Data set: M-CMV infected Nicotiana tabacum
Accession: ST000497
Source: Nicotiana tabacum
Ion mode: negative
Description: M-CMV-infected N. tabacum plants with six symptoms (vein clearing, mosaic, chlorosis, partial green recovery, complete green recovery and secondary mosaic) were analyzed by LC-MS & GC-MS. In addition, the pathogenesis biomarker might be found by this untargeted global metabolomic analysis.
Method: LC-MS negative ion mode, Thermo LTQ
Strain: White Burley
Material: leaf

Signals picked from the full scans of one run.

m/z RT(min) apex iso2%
143.1 0.69 2.1e4 -
226.1 0.69 1.2e4 -
144.2 0.69 1.2e4 -
388.9 0.69 1.0e4 -
396.2 0.69 9.8e3 -
583.9 0.69 9.2e3 -
240.9 0.69 8.0e3 -
107.0 0.69 7.6e3 -
215.0 0.70 1.8e5 -
217.0 0.70 6.4e4 18
397.0 0.70 2.9e4 -
151.1 0.70 1.8e4 -
381.0 0.70 1.4e4 -
426.0 0.70 7.7e3 -
194.3 0.70 7.5e3 -
419.1 0.70 7.1e3 -
89.1 0.70 5.8e4 -
278.9 0.70 3.5e4 -
242.1 0.70 3.3e4 -
101.0 0.70 1.8e4 -
121.0 0.70 1.6e4 -
208.0 0.70 1.6e4 -
88.1 0.70 1.3e4 -
131.1 0.70 1.0e4 -
87.0 0.71 5.1e4 -
147.1 0.71 1.8e4 -
134.1 0.71 1.8e4 -
129.1 0.71 1.4e4 -
205.0 0.71 9.1e3 -
164.1 0.71 8.5e3 -
92.1 0.71 7.8e3 -
337.1 0.71 7.1e3 -
175.1 0.72 3.6e4 -
364.1 0.72 1.1e4 -
128.1 0.72 1.0e4 -
379.0 0.72 8.1e3 -
135.0 0.73 1.2e5 -
260.9 0.73 1.9e4 -
103.0 0.73 1.5e4 -
137.0 0.73 1.4e4 -
355.1 0.73 1.2e4 -
200.9 0.73 9.2e3 -
91.0 0.73 5.3e4 -
153.0 0.73 1.0e4 -
114.0 0.74 1.6e4 -
260.2 0.75 1.1e4 -
831.1 0.75 6.8e3 -
451.2 0.75 6.8e3 -
415.2 0.76 1.7e5 4
453.2 0.76 3.0e4 12
437.2 0.76 2.0e4 -
259.0 0.76 1.2e4 -
253.1 0.76 9.2e4 -
160.1 0.76 5.6e4 -
492.9 0.76 6.8e3 -
157.1 0.77 1.2e4 -
275.1 0.77 9.0e3 -
177.0 0.77 8.0e3 -
158.1 0.79 1.8e4 -
188.0 0.81 1.3e4 -
341.2 0.83 1.1e5 4
363.1 0.83 1.0e4 21
422.9 0.83 8.3e3 -
116.1 0.87 1.9e4 -
310.9 0.88 8.5e3 -
174.1 0.89 1.1e4 -
329.1 0.95 1.2e4 -
222.8 1.00 3.2e4 -
151.0 1.07 3.7e5 5
208.9 1.07 1.9e4 20
343.0 1.07 1.3e4 25
268.8 1.07 7.9e3 -
312.7 1.08 8.4e3 -
218.0 1.18 1.9e5 5
246.9 1.18 5.7e4 2
123.0 1.18 3.4e4 -
216.0 1.18 7.7e3 -
203.1 1.18 7.5e3 -
167.9 1.19 5.2e4 4
180.0 1.19 6.8e3 -
150.0 1.24 7.9e3 -
244.0 1.28 3.3e4 6
297.1 1.29 2.1e4 5
329.0 1.34 1.4e4 -
500.2 1.34 9.0e3 7
243.0 1.37 3.1e5 2
487.0 1.37 2.7e4 5
111.1 1.37 8.9e3 -
279.0 1.38 2.3e4 -
377.1 1.38 1.5e4 -
304.7 1.38 1.1e4 -
281.1 1.38 8.2e3 -
286.6 1.38 7.7e3 -
306.0 1.38 7.5e3 -
133.0 1.39 7.2e5 -
191.0 1.39 9.9e3 -
307.1 1.39 6.8e3 23
130.2 1.39 2.6e4 -
341.1 1.42 1.5e4 -
218.1 1.43 8.9e4 2
236.8 1.44 1.4e4 -
243.0 1.46 6.6e4 6
346.0 1.46 1.7e4 -
166.1 1.47 9.8e3 -
216.0 1.47 8.8e3 -
352.9 1.50 8.4e3 -
385.1 1.58 6.0e4 3
138.0 1.58 1.0e4 -
134.0 1.60 2.9e5 -
197.0 1.60 6.8e3 -
293.1 1.61 1.2e4 -
353.1 1.63 1.8e4 -
261.0 1.63 1.3e4 17
446.3 1.66 8.8e3 7
293.1 1.67 1.7e4 -
309.0 1.69 9.8e3 -
136.0 1.70 6.9e3 -
251.1 1.71 1.2e4 -
330.2 1.73 1.5e4 3
355.0 1.73 8.0e3 -
187.0 1.76 6.9e3 -
339.2 1.77 9.5e3 -
385.1 1.77 9.0e3 -
263.1 1.78 9.2e3 -
251.1 1.81 2.9e4 -
307.1 1.81 1.0e4 -
343.1 1.81 7.2e3 -
354.9 1.89 2.9e4 4
172.1 1.91 2.0e5 1
171.1 1.91 9.7e4 -
170.1 1.92 5.9e4 -
169.1 1.92 2.0e4 -
164.1 1.95 8.5e4 -
337.2 1.96 5.5e4 3
353.2 1.96 1.4e4 -
398.7 1.96 7.7e3 -
188.1 2.16 6.8e3 -
367.2 2.17 1.8e4 -
626.9 2.17 1.7e4 -
439.3 2.17 1.2e4 15
648.5 2.17 1.1e4 -
208.1 2.17 1.3e6 2
417.1 2.17 2.3e5 5
207.1 2.17 1.2e5 -
416.1 2.17 5.0e4 -
254.1 2.17 1.3e4 -
664.4 2.17 1.0e4 -
203.0 2.20 2.2e4 -
288.8 2.26 7.7e3 -
368.0 2.29 4.3e4 3
337.1 2.31 8.6e3 8
279.1 2.35 9.2e3 -
526.0 2.38 1.1e4 9
367.9 2.39 4.4e4 5
350.2 2.39 7.6e3 -
299.2 2.42 1.7e4 4
337.1 2.44 3.5e4 4
421.1 2.47 1.2e4 13
515.0 2.49 8.0e3 -
351.2 2.51 4.1e4 -
126.1 2.58 3.2e4 -
467.2 2.58 2.8e4 10
125.1 2.59 7.0e3 -
319.1 2.70 4.8e4 -
319.0 2.75 3.9e4 10
472.3 2.79 2.8e4 4
697.1 2.82 7.1e3 -
171.1 2.84 1.3e4 -
303.1 2.87 7.6e3 -
387.0 2.90 1.7e4 -
837.0 2.90 6.7e3 14
686.3 2.92 5.1e4 11
396.2 2.93 1.4e4 -
259.6 2.93 1.0e4 -
282.0 2.93 8.9e3 -
198.0 2.94 1.9e6 -
200.0 2.94 5.9e5 1
396.9 2.94 1.4e5 -
398.9 2.94 9.3e4 25
419.1 2.94 1.0e4 -
634.2 2.94 9.5e3 -
243.8 2.94 8.2e3 -
620.2 2.94 7.2e3 -
618.3 2.94 6.7e3 -
421.2 2.94 9.0e3 21
269.1 2.95 1.9e4 7
702.4 2.97 1.6e5 9
681.1 2.98 1.8e4 10
331.2 3.02 1.0e4 -
716.2 3.03 2.8e4 11
255.2 3.04 2.5e4 -
227.1 3.04 9.5e3 -
188.9 3.06 3.7e4 -
190.9 3.06 2.6e4 18
485.3 3.07 8.2e3 7
385.2 3.09 2.4e4 -
684.3 3.09 8.6e3 -
686.3 3.10 3.1e4 9
716.3 3.10 2.4e4 14
702.3 3.11 9.1e4 9
430.9 3.14 3.6e4 5
387.2 3.14 3.2e4 5
385.2 3.15 1.0e4 -
92.4 3.17 1.4e4 -
779.7 3.17 8.8e3 -
242.1 3.18 5.2e5 -
244.0 3.18 4.5e5 1
486.8 3.18 3.9e4 -
484.8 3.18 2.5e4 -
488.8 3.18 2.1e4 5
509.1 3.18 7.3e3 -
716.3 3.18 2.0e4 10
229.1 3.23 1.2e4 -
535.3 3.25 6.2e4 6
698.4 3.25 2.8e4 12
731.1 3.27 7.2e3 10
521.2 3.32 7.5e3 -
803.1 3.35 8.7e3 -
415.2 3.36 7.3e3 -
821.3 3.37 2.9e4 13
520.9 3.38 7.5e3 -
92.3 3.44 8.8e3 -
122.2 3.45 6.7e3 -
449.3 3.46 8.3e4 9
837.3 3.47 1.1e4 16
454.7 3.48 6.1e4 6
411.0 3.48 2.9e4 7
625.3 3.53 7.6e3 9
299.2 3.55 2.4e4 5
92.3 3.56 1.4e4 -
490.4 3.61 8.2e3 -
413.2 3.65 1.4e4 9
456.8 3.65 8.3e3 -
821.4 3.67 2.7e5 11
843.2 3.67 8.8e3 28
481.3 3.72 3.4e4 6
463.2 3.73 8.6e3 -
92.2 3.75 8.5e3 -
803.4 3.76 8.2e3 17
516.8 3.77 1.3e4 -
517.6 3.77 7.0e3 -
821.2 3.81 7.5e3 18
835.5 3.84 1.6e5 13
401.3 3.84 8.1e3 8
369.1 3.86 5.4e4 4
805.4 3.90 1.0e4 15
449.2 3.90 9.4e3 -
481.2 3.96 2.3e4 -
369.2 3.99 8.0e3 -
819.4 4.00 1.6e4 17
371.3 4.03 3.3e4 5
474.5 4.04 8.1e3 14
242.1 4.08 3.2e4 -
472.4 4.14 9.0e3 -
158.1 4.17 2.2e6 1
805.4 4.17 2.0e4 14
449.1 4.17 1.3e4 -
317.3 4.17 7.4e3 -
327.3 4.18 6.3e5 3
157.2 4.18 3.8e5 -
92.9 4.18 5.0e4 -
349.2 4.18 1.0e4 5
410.9 4.18 7.2e3 -
156.2 4.19 5.1e4 -
655.0 4.19 1.5e4 -
92.4 4.19 1.4e4 -
155.2 4.19 1.3e4 -
106.5 4.19 8.1e3 -
327.3 4.27 1.5e4 -
835.4 4.29 6.9e3 18
329.3 4.30 7.8e3 -
329.3 4.41 1.6e5 3
803.4 4.43 9.8e4 14
329.3 4.47 1.2e4 -
456.4 4.52 7.9e3 8
311.3 4.55 1.4e4 -
579.3 4.63 1.8e4 8
309.2 4.68 7.2e3 -
555.4 4.68 1.1e4 13
453.4 4.71 8.2e3 -
83.0 4.74 7.3e3 -
715.1 4.75 1.2e4 10
293.2 4.77 2.7e5 3
377.0 4.77 1.3e4 -
587.1 4.77 1.1e4 -
305.2 4.79 7.4e3 -
447.3 4.84 1.4e4 7
309.3 4.85 1.6e4 -
483.0 4.89 1.9e4 -
197.1 4.89 3.2e4 -
423.3 4.90 8.2e3 -
667.5 4.92 8.2e3 -
315.2 4.92 7.2e3 -
309.3 4.93 3.9e4 -
291.3 4.95 2.5e4 -
277.2 4.95 1.2e4 -
437.3 4.96 7.0e3 -
265.1 4.97 9.6e3 -
569.4 4.97 8.5e3 12
189.3 4.99 7.2e4 -
226.2 4.99 1.2e4 -
190.2 5.00 8.5e5 2
311.3 5.00 1.6e4 -
92.3 5.00 1.4e4 -
291.3 5.00 9.6e3 -
699.2 5.00 7.9e3 13
171.2 5.02 1.0e4 -
505.4 5.03 1.2e4 -
428.8 5.04 5.3e4 3
337.2 5.04 1.6e4 -
428.1 5.04 1.4e4 -
365.3 5.05 2.0e4 -
307.3 5.05 1.6e4 -
309.3 5.05 1.4e4 -
250.2 5.05 8.5e3 -
277.2 5.06 1.1e4 -
365.3 5.12 2.9e4 9
309.3 5.12 9.1e3 -
291.3 5.13 9.0e4 -
194.2 5.13 7.8e3 -
293.2 5.14 2.0e5 4
313.3 5.14 9.1e3 -
277.2 5.16 1.2e4 -
699.2 5.16 6.9e3 -
607.1 5.16 1.9e4 9
185.1 5.16 1.6e4 -
381.3 5.19 8.1e3 -
315.4 5.19 8.0e3 -
321.2 5.20 4.1e4 -
263.3 5.20 2.2e4 15
635.2 5.20 1.6e4 11
456.8 5.21 1.2e5 -
295.3 5.21 4.4e4 -
412.9 5.21 3.9e4 -
293.3 5.21 2.6e4 -
691.3 5.21 1.1e4 19
775.6 5.21 9.6e3 12
193.2 5.21 7.2e3 -
579.1 5.21 6.8e3 16
633.1 5.22 2.7e4 -
383.2 5.22 1.9e4 -
277.3 5.22 9.8e3 -
365.4 5.22 7.8e3 -
319.4 5.23 7.2e3 -
621.1 5.25 2.9e5 7
222.4 5.25 1.8e4 -
199.2 5.26 1.3e5 2
699.2 5.26 2.1e4 14
315.4 5.26 1.6e4 -
323.2 5.27 8.3e3 -
337.3 5.27 6.7e3 -
385.3 5.28 2.2e4 -
277.3 5.29 7.2e4 -
338.9 5.29 1.9e4 -
593.1 5.29 1.7e4 -
579.2 5.29 1.2e4 -
307.3 5.29 9.2e3 -
249.3 5.30 1.6e5 -
663.0 5.30 2.9e4 11
820.4 5.30 1.1e4 -
233.3 5.30 6.7e3 -
265.3 5.31 2.0e5 6
297.3 5.31 6.5e4 -
901.0 5.31 3.7e4 -
299.4 5.31 3.1e4 -
359.0 5.31 3.0e4 -
321.3 5.31 2.4e4 -
328.0 5.31 1.0e4 -
859.4 5.31 9.0e3 -
635.2 5.31 4.8e5 8
365.4 5.31 2.6e4 9
933.0 5.31 1.3e4 -
106.4 5.31 1.2e4 -
551.2 5.31 1.1e4 -
681.1 5.31 6.7e3 -
657.1 5.31 6.6e3 -
238.3 5.33 2.2e4 -
243.3 5.33 8.6e3 -
225.2 5.33 6.6e3 -
213.2 5.34 1.8e7 1
427.0 5.34 1.7e6 -
426.2 5.34 3.6e5 -
259.0 5.34 4.3e4 -
845.8 5.34 3.5e4 -
449.5 5.34 1.1e4 -
998.6 5.34 4.4e4 -
106.8 5.34 2.7e4 -
836.2 5.34 9.4e3 -
773.7 5.34 8.4e3 -
588.7 5.34 8.3e3 -
873.4 5.34 6.9e3 -
804.6 5.34 6.8e3 -
293.2 5.35 2.2e5 -
860.2 5.35 8.0e4 -
846.3 5.35 5.6e4 -
372.8 5.35 1.5e4 -
835.3 5.35 9.1e3 -
659.8 5.35 6.9e3 -
299.3 5.35 6.1e4 -
677.1 5.35 4.6e4 -
